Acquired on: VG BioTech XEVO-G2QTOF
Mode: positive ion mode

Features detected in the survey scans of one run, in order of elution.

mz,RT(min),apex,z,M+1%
284.912,10.51,2.7e2,-,-
141.981,10.51,2.4e2,-,-
182.962,10.51,2.2e2,-,-
255.210,10.51,1.7e2,-,-
190.954,10.51,1.2e2,-,-
352.300,10.51,1.1e2,-,-
112.518,10.52,3.3e2,-,-
188.955,10.52,2.1e2,-,-
149.930,10.52,1.5e2,-,-
195.990,10.52,1.3e2,-,-
153.127,10.52,1.2e2,-,-
171.151,10.52,1.1e2,-,-
101.069,10.52,2.2e2,-,-
648.218,10.52,1.8e2,-,-
182.965,10.53,2.2e2,-,-
110.020,10.54,3.0e2,-,-
109.520,10.54,1.2e2,-,-
173.138,10.54,1.1e2,-,-
255.231,10.54,2.0e2,-,-
160.985,10.54,1.2e2,-,-
281.250,10.54,1.8e2,-,-
353.087,10.54,1.1e2,-,-
160.099,10.54,1.1e2,-,-
149.929,10.55,1.4e2,-,-
449.112,10.56,3.3e2,-,-
178.989,10.56,1.4e2,-,-
156.993,10.56,1.3e2,-,-
99.512,10.56,1.2e2,-,-
101.071,10.56,2.0e2,-,-
148.062,10.56,1.5e2,-,-
284.914,10.57,2.6e2,-,-
284.269,10.57,1.3e2,-,-
130.048,10.58,2.4e2,-,-
355.104,10.58,1.9e2,-,-
188.958,10.58,1.5e2,-,-
141.985,10.58,1.5e2,-,-
147.930,10.58,2.0e2,-,-
111.116,10.58,1.6e2,-,-
92.005,10.58,1.2e2,-,-
148.058,10.59,1.1e2,-,-
223.989,10.59,4.1e2,-,-
114.016,10.59,1.1e2,-,-
284.265,10.60,1.7e2,-,-
199.168,10.60,1.3e2,-,-
176.090,10.62,2.1e2,-,-
449.103,10.62,1.4e2,-,-
224.990,10.62,1.2e2,-,-
153.126,10.62,1.2e2,-,-
158.117,10.62,1.1e2,-,-
284.912,10.62,2.5e2,-,-
255.233,10.62,1.7e2,-,-
109.519,10.62,1.3e2,-,-
267.268,10.64,2.3e2,-,-
190.957,10.64,1.8e2,-,-
85.077,10.64,1.7e2,-,-
195.990,10.64,1.1e2,-,-
351.285,10.64,2.4e2,-,-
109.523,10.65,1.1e2,-,-
224.163,10.65,2.8e2,-,-
91.506,10.65,2.4e2,-,-
147.932,10.66,1.8e2,-,-
99.511,10.66,1.1e2,-,-
182.960,10.66,2.1e2,-,-
255.233,10.66,1.6e2,-,-
140.995,10.67,2.6e2,-,-
284.908,10.67,2.5e2,-,-
141.982,10.67,2.4e2,-,-
267.275,10.67,2.1e2,-,-
113.017,10.68,3.4e2,-,-
160.096,10.68,1.7e2,-,-
109.520,10.68,1.7e2,-,-
110.021,10.68,2.6e2,-,-
351.297,10.68,1.7e2,-,-
102.127,10.68,1.2e2,-,-
112.521,10.69,3.7e2,-,-
101.070,10.69,1.9e2,-,-
171.148,10.69,1.5e2,-,-
284.268,10.69,1.3e2,-,-
190.956,10.69,1.2e2,-,-
267.274,10.70,2.5e2,-,-
188.958,10.70,1.7e2,-,-
149.024,10.70,1.1e2,-,-
224.167,10.71,3.4e2,-,-
128.108,10.71,2.8e2,-,-
91.506,10.71,2.7e2,-,-
114.016,10.71,1.2e2,-,-
281.251,10.71,1.2e2,-,-
449.114,10.71,1.2e2,-,-
284.915,10.72,2.3e2,-,-
267.264,10.72,1.9e2,-,-
147.931,10.72,1.5e2,-,-
147.079,10.72,1.2e2,-,-
91.502,10.72,3.0e2,-,-
223.989,10.73,3.0e2,-,-
141.985,10.73,1.2e2,-,-
153.129,10.73,1.2e2,-,-
186.982,10.73,4.6e2,-,-
160.985,10.74,1.5e2,-,-
190.956,10.74,1.3e2,-,-
112.519,10.74,3.0e2,-,-
131.533,10.74,2.8e2,-,-
156.990,10.74,1.6e2,-,-
130.050,10.74,1.7e2,-,-
286.905,10.74,1.2e2,-,-
140.995,10.75,2.2e2,-,-
163.039,10.75,1.5e2,-,-
158.958,10.75,1.6e2,-,-
114.015,10.75,1.1e2,-,-
351.295,10.76,2.4e2,-,-
449.109,10.76,1.7e2,-,-
281.244,10.76,1.7e2,-,-
112.516,10.76,1.6e2,-,-
132.529,10.76,1.5e2,-,-
141.980,10.77,1.4e2,-,-
648.215,10.77,1.3e2,-,-
255.226,10.80,1.7e2,-,-
113.019,10.81,1.5e2,-,-
130.161,10.81,1.3e2,-,-
606.245,10.82,4.4e2,-,-
149.931,10.82,2.2e2,-,-
381.076,10.82,1.6e2,-,-
188.960,10.82,1.7e2,-,-
268.279,10.82,1.2e2,-,-
351.289,10.82,2.4e2,-,-
351.282,10.83,1.4e2,-,-
449.110,10.83,2.8e2,-,-
268.268,10.83,2.2e2,-,-
173.132,10.84,1.6e2,-,-
163.041,10.85,2.2e2,-,-
280.265,10.85,2.5e2,-,-
182.961,10.85,1.8e2,-,-
363.311,10.86,2.1e2,-,-
111.521,10.86,2.1e2,-,-
377.320,10.86,2.0e2,-,-
102.127,10.86,1.4e2,-,-
223.989,10.87,3.5e2,-,-
263.237,10.87,2.0e2,-,-
153.128,10.87,4.2e2,-,-
482.412,10.87,1.5e2,-,-
112.519,10.87,1.2e2,-,-
449.095,10.88,2.3e2,-,-
381.089,10.88,1.5e2,-,-
616.409,10.88,1.5e2,-,-
284.909,10.88,1.4e2,-,-
446.118,10.88,1.3e2,-,-
715.206,10.88,1.1e2,-,-
225.166,10.89,2.9e2,-,-
445.123,10.89,2.3e2,-,-
381.073,10.89,2.1e2,-,-
113.017,10.89,2.0e2,-,-
130.049,10.89,1.9e2,-,-
679.437,10.89,1.8e2,-,-
422.351,10.89,1.4e2,-,-
253.219,10.89,1.3e2,-,-
183.174,10.89,1.2e2,-,-
95.084,10.89,1.2e2,-,-
607.257,10.90,4.6e2,-,-
381.080,10.90,2.8e2,-,-
547.355,10.90,2.7e2,-,-
526.436,10.90,2.4e2,-,-
635.423,10.90,2.2e2,-,-
373.254,10.90,2.2e2,-,-
109.521,10.90,2.0e2,-,-
123.116,10.90,2.0e2,-,-
570.451,10.90,1.6e2,-,-
259.207,10.90,1.3e2,-,-
111.519,10.90,1.2e2,-,-
421.353,10.90,4.2e2,-,-
438.379,10.90,4.0e2,-,-
415.273,10.90,2.9e2,-,-
200.131,10.90,2.2e2,-,-
282.248,10.90,1.5e2,-,-
173.135,10.90,1.5e2,-,-
746.566,10.90,1.4e2,-,-
199.169,10.90,1.4e2,-,-
279.231,10.91,4.2e2,-,-
465.377,10.91,2.2e2,-,-
658.514,10.91,1.8e2,-,-
422.376,10.91,1.7e2,-,-
151.096,10.91,1.6e2,-,-
354.408,10.91,1.3e2,-,-
245.116,10.91,1.3e2,-,-
452.397,10.91,1.1e2,-,-
249.256,10.92,3.7e2,-,-
615.410,10.92,3.5e2,-,-
465.382,10.92,2.1e2,-,-
411.212,10.92,1.9e2,-,-
466.404,10.92,1.8e2,-,-
109.100,10.92,1.8e2,-,-
378.324,10.92,1.8e2,-,-
702.542,10.92,1.6e2,-,-
669.290,10.92,1.6e2,-,-
623.283,10.92,1.6e2,-,-
679.457,10.92,1.3e2,-,-
503.334,10.95,4.2e2,-,-
616.417,10.95,4.1e2,-,-
459.310,10.95,3.9e2,-,-
167.105,10.95,2.4e2,-,-
373.260,10.95,2.0e2,1,35
679.429,10.95,1.9e2,-,-
407.252,10.95,1.9e2,-,-
237.149,10.95,1.9e2,-,-
391.273,10.95,1.7e2,-,-
185.152,10.95,1.4e2,-,-
466.425,10.95,1.3e2,-,-
110.020,10.96,3.8e2,-,-
142.097,10.96,2.3e2,-,-
383.255,10.96,1.9e2,-,-
235.134,10.96,1.7e2,-,-
137.132,10.96,1.6e2,-,-
353.211,10.96,1.6e2,-,-
518.368,10.96,1.2e2,-,-
195.124,10.96,1.2e2,-,-
205.196,10.96,1.1e2,-,-
333.300,10.97,3.4e2,-,-
435.290,10.97,2.3e2,1,44
394.352,10.97,2.2e2,-,-
279.096,10.97,2.0e2,-,-
254.154,10.97,1.9e2,-,-
615.401,10.97,1.9e2,-,-
711.372,10.97,1.9e2,-,-
635.438,10.97,1.8e2,-,-
383.260,10.97,1.6e2,-,-
111.117,10.97,1.5e2,-,-
509.184,10.97,1.4e2,-,-
511.262,10.97,1.2e2,-,-
149.025,10.98,4.3e2,-,-
460.312,10.98,2.4e2,-,-
282.254,10.98,1.7e2,-,-
614.489,10.98,1.6e2,-,-
140.103,10.98,1.4e2,-,-
367.188,10.98,1.3e2,-,-
207.149,10.98,1.2e2,-,-
268.078,10.99,3.1e2,-,-
136.021,10.99,2.0e2,-,-
255.237,10.99,2.0e2,-,-
528.255,10.99,1.2e2,-,-
110.520,10.99,1.2e2,-,-
371.253,11.01,3.1e2,-,-
639.276,11.01,1.9e2,-,-
547.368,11.01,1.8e2,-,-
182.983,11.01,1.8e2,-,-
191.958,11.01,1.3e2,-,-
149.022,11.02,3.9e2,-,-
200.163,11.02,2.9e2,-,-
295.225,11.02,2.2e2,-,-
254.150,11.02,1.7e2,-,-
163.110,11.02,1.6e2,-,-
102.074,11.02,1.5e2,-,-
269.246,11.02,1.5e2,-,-
179.063,11.02,1.2e2,-,-
187.129,11.04,3.1e2,-,-
239.238,11.04,1.5e2,-,-
185.117,11.04,1.4e2,-,-
367.191,11.04,1.1e2,-,-
142.091,11.04,1.1e2,-,-
356.351,11.05,4.6e2,-,-
268.084,11.05,2.7e2,-,-
255.233,11.05,2.6e2,-,-
635.404,11.05,2.2e2,-,-
187.125,11.05,2.0e2,-,-
391.288,11.05,1.8e2,-,-
590.379,11.05,1.4e2,-,-
354.413,11.08,2.9e2,-,-
459.302,11.08,1.7e2,-,-
198.146,11.08,1.7e2,-,-
565.145,11.08,1.6e2,-,-
225.174,11.10,3.1e2,-,-
170.095,11.10,2.0e2,-,-
251.185,11.10,1.3e2,-,-
171.149,11.11,4.5e2,-,-
202.178,11.13,2.6e2,-,-
112.021,11.13,2.3e2,-,-
207.160,11.13,2.2e2,-,-
235.140,11.13,1.2e2,-,-
283.257,11.14,3.7e2,-,-
338.335,11.14,3.5e2,-,-
279.231,11.14,3.4e2,-,-
265.254,11.14,1.6e2,-,-
611.318,11.14,1.5e2,-,-
282.216,11.15,2.9e2,-,-
235.175,11.15,2.6e2,-,-
207.156,11.15,2.3e2,-,-
184.983,11.15,1.6e2,-,-
349.178,11.17,1.5e2,-,-
590.246,11.22,3.2e2,-,-
656.291,11.22,3.1e2,-,-
589.237,11.22,2.7e2,-,-
391.283,11.22,2.2e2,-,-
354.405,11.22,1.6e2,-,-
226.177,11.23,2.1e2,-,-
112.088,11.23,1.3e2,-,-
289.141,11.24,3.9e2,-,-
479.276,11.24,2.7e2,-,-
283.267,11.24,1.9e2,-,-
540.446,11.24,1.2e2,-,-
163.110,11.24,1.2e2,-,-
207.165,11.24,1.2e2,-,-
129.112,11.25,1.7e2,-,-
615.402,11.25,1.7e2,-,-
295.222,11.25,1.1e2,-,-
200.169,11.26,3.0e2,-,-
337.210,11.26,1.2e2,-,-
103.955,11.26,1.2e2,-,-
136.023,11.26,1.2e2,-,-
299.203,11.28,3.5e2,-,-
140.107,11.28,2.6e2,-,-
130.161,11.28,2.6e2,-,-
70.065,11.28,1.8e2,-,-
649.434,11.28,1.8e2,-,-
503.331,11.28,1.6e2,-,-
182.191,11.28,1.6e2,-,-
279.095,11.29,2.0e2,-,-
566.147,11.29,1.2e2,-,-
124.085,11.30,3.3e2,-,-
198.148,11.30,3.0e2,-,-
423.300,11.30,2.8e2,-,-
130.123,11.30,1.5e2,-,-
226.170,11.30,1.2e2,-,-
245.118,11.31,3.3e2,1,24
153.142,11.31,3.2e2,-,-
100.076,11.31,2.8e2,-,-
142.100,11.31,2.6e2,-,-
600.418,11.31,2.2e2,-,-
136.020,11.31,1.4e2,-,-
347.184,11.31,1.1e2,-,-
158.118,11.34,3.6e2,-,-
140.104,11.34,1.8e2,-,-
297.243,11.34,1.6e2,-,-
251.186,11.34,1.6e2,-,-
345.037,11.34,1.2e2,-,-
200.165,11.36,4.2e2,-,-
254.154,11.36,3.2e2,-,-
363.157,11.36,1.2e2,-,-
565.146,11.37,4.4e2,-,-
235.183,11.37,1.9e2,-,-
295.226,11.37,1.6e2,-,-
233.079,11.37,1.5e2,-,-
525.237,11.37,1.5e2,-,-
544.214,11.37,1.4e2,-,-
132.139,11.37,1.1e2,-,-
70.067,11.38,3.0e2,-,-
354.407,11.38,2.6e2,-,-
129.109,11.38,2.5e2,-,-
189.958,11.38,1.6e2,-,-
281.246,11.38,1.2e2,-,-
202.175,11.39,2.3e2,-,-
637.272,11.39,1.4e2,-,-
599.428,11.39,1.2e2,-,-
1253.527,11.41,3.8e2,-,-
622.281,11.41,3.2e2,-,-
289.139,11.43,3.0e2,-,-
142.096,11.43,2.2e2,-,-
310.312,11.48,2.0e2,-,-
231.094,11.48,1.8e2,-,-
610.186,11.48,1.7e2,-,-
349.168,11.48,1.6e2,-,-
284.295,11.50,3.3e2,-,-
130.158,11.50,2.6e2,-,-
534.314,11.51,2.3e2,1,38
365.171,11.51,2.3e2,-,-
409.164,11.51,2.2e2,-,-
501.844,11.51,1.8e2,-,-
512.300,11.53,3.4e2,-,-
854.578,11.53,2.8e2,-,-
226.178,11.53,2.1e2,-,-
187.125,11.53,2.1e2,-,-
512.813,11.53,1.8e2,-,-
236.965,11.53,1.8e2,-,-
523.856,11.53,1.6e2,-,-
347.191,11.53,1.1e2,-,-
490.292,11.54,3.2e2,2,50
941.619,11.54,3.0e2,1,59
468.274,11.54,2.7e2,-,-
225.162,11.54,2.1e2,-,-
942.605,11.54,1.9e2,-,-
855.562,11.54,1.8e2,-,-
236.139,11.54,1.7e2,-,-
646.241,11.54,1.4e2,-,-
100.079,11.54,1.3e2,-,-
171.149,11.55,4.5e2,-,-
700.558,11.55,2.7e2,-,-
679.451,11.55,2.0e2,-,-
351.197,11.55,2.0e2,-,-
556.330,11.55,1.9e2,-,-
275.122,11.55,1.5e2,-,-
899.593,11.55,1.3e2,-,-
809.525,11.56,4.4e2,-,-
656.542,11.56,2.3e2,-,-
634.447,11.56,2.3e2,1,57
744.584,11.56,1.9e2,-,-
854.552,11.56,1.8e2,-,-
678.438,11.56,1.7e2,-,-
613.512,11.56,1.5e2,-,-
335.207,11.56,1.3e2,-,-
337.219,11.56,1.1e2,-,-
568.478,11.58,4.4e2,-,-
765.531,11.58,4.3e2,1,75
612.518,11.58,3.5e2,-,-
585.454,11.58,2.8e2,-,-
